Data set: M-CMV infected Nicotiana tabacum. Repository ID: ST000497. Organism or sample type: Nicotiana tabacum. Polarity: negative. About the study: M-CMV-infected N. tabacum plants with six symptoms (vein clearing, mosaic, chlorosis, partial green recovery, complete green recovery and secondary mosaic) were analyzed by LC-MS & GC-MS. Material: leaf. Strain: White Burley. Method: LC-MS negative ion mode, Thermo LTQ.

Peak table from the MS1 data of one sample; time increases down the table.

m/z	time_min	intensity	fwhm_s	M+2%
252.1	2.06	7.7e2	3	-
382.1	2.07	3.6e3	2	-
504.3	2.07	2.0e3	2	-
319.4	2.07	1.9e3	3	-
454.0	2.07	1.7e3	1	-
407.4	2.07	1.2e3	3	-
292.1	2.07	1.2e3	2	-
489.1	2.07	7.9e2	4	-
278.3	2.07	7.2e2	3	-
375.3	2.08	1.0e3	3	-
449.3	2.09	3.2e3	2	-
224.0	2.09	1.1e3	3	-
347.2	2.09	8.4e2	4	-
411.2	2.10	2.3e3	2	-
294.1	2.10	2.3e3	2	-
302.4	2.10	1.2e3	2	-
321.0	2.10	7.8e2	3	-
367.1	2.11	9.8e2	2	-
338.2	2.11	9.1e2	3	-
132.1	2.11	5.1e3	4	-
365.9	2.11	1.0e3	3	-
305.0	2.11	9.6e2	3	-
610.3	2.11	7.5e2	2	-
442.5	2.11	7.4e2	7	-
289.2	2.12	4.1e3	2	-
182.0	2.13	2.7e3	4	-
315.2	2.13	2.2e3	3	-
344.3	2.13	1.0e3	2	-
288.2	2.14	1.9e3	5	-
267.2	2.14	1.6e3	4	-
221.1	2.14	1.6e3	2	-
296.3	2.14	9.1e2	7	-
314.2	2.14	7.5e2	3	-
595.4	2.15	2.6e3	2	21
401.2	2.15	1.5e3	2	-
258.2	2.15	8.7e2	2	-
231.1	2.16	5.6e3	2	-
349.3	2.16	3.3e3	2	-
272.2	2.16	2.8e3	2	-
230.2	2.16	1.6e3	3	-
670.5	2.16	7.3e2	6	-
254.4	2.16	5.1e3	4	-
188.2	2.16	3.5e3	2	-
248.2	2.16	2.7e3	3	-
529.3	2.16	1.9e3	3	-
532.4	2.16	1.8e3	4	-
456.5	2.16	1.6e3	4	-
266.1	2.16	1.5e3	7	-
263.1	2.16	1.1e3	3	-
446.2	2.16	1.0e3	2	-
433.3	2.16	8.1e2	2	-
624.0	2.17	5.6e3	3	-
664.4	2.17	4.0e3	2	-
253.3	2.17	3.9e3	3	-
292.0	2.17	3.7e3	3	-
940.5	2.17	3.0e3	2	-
856.8	2.17	2.9e3	2	-
455.2	2.17	2.8e3	3	-
414.5	2.17	2.5e3	3	-
331.0	2.17	2.0e3	2	-
621.6	2.17	1.5e3	2	-
246.2	2.17	1.4e3	3	-
244.2	2.17	1.2e3	2	-
663.4	2.17	1.1e3	3	-
579.5	2.17	1.0e3	3	-
457.4	2.17	1.0e3	8	-
447.3	2.17	8.7e2	2	-
687.5	2.17	8.3e2	4	-
780.7	2.17	8.3e2	4	-
462.4	2.17	8.1e2	2	-
268.1	2.17	7.2e2	8	-
647.8	2.18	6.8e3	2	-
438.3	2.18	2.7e3	3	-
262.2	2.18	1.6e3	4	-
271.2	2.18	1.3e3	4	-
280.3	2.18	1.3e3	4	-
622.6	2.18	1.2e3	2	-
252.3	2.18	1.0e3	3	-
677.2	2.18	9.3e2	2	-
381.2	2.18	9.0e2	3	-
276.2	2.18	7.4e2	5	-
305.2	2.18	7.4e2	8	-
302.1	2.18	3.4e3	2	-
321.3	2.18	1.5e3	2	-
646.7	2.18	1.4e3	2	-
451.3	2.18	1.1e3	4	-
412.2	2.18	1.1e3	2	-
301.2	2.18	1.0e3	2	-
220.1	2.18	9.3e2	3	-
453.8	2.18	8.6e2	3	-
405.3	2.18	8.2e2	11	-
509.2	2.18	8.1e2	5	-
98.3	2.19	2.8e3	7	-
257.3	2.19	1.8e3	3	-
258.2	2.19	1.6e3	2	-
303.1	2.19	1.3e3	2	-
434.3	2.19	1.2e3	3	-
295.2	2.20	1.9e3	3	-
396.3	2.20	8.8e2	2	-
435.2	2.20	7.1e2	3	-
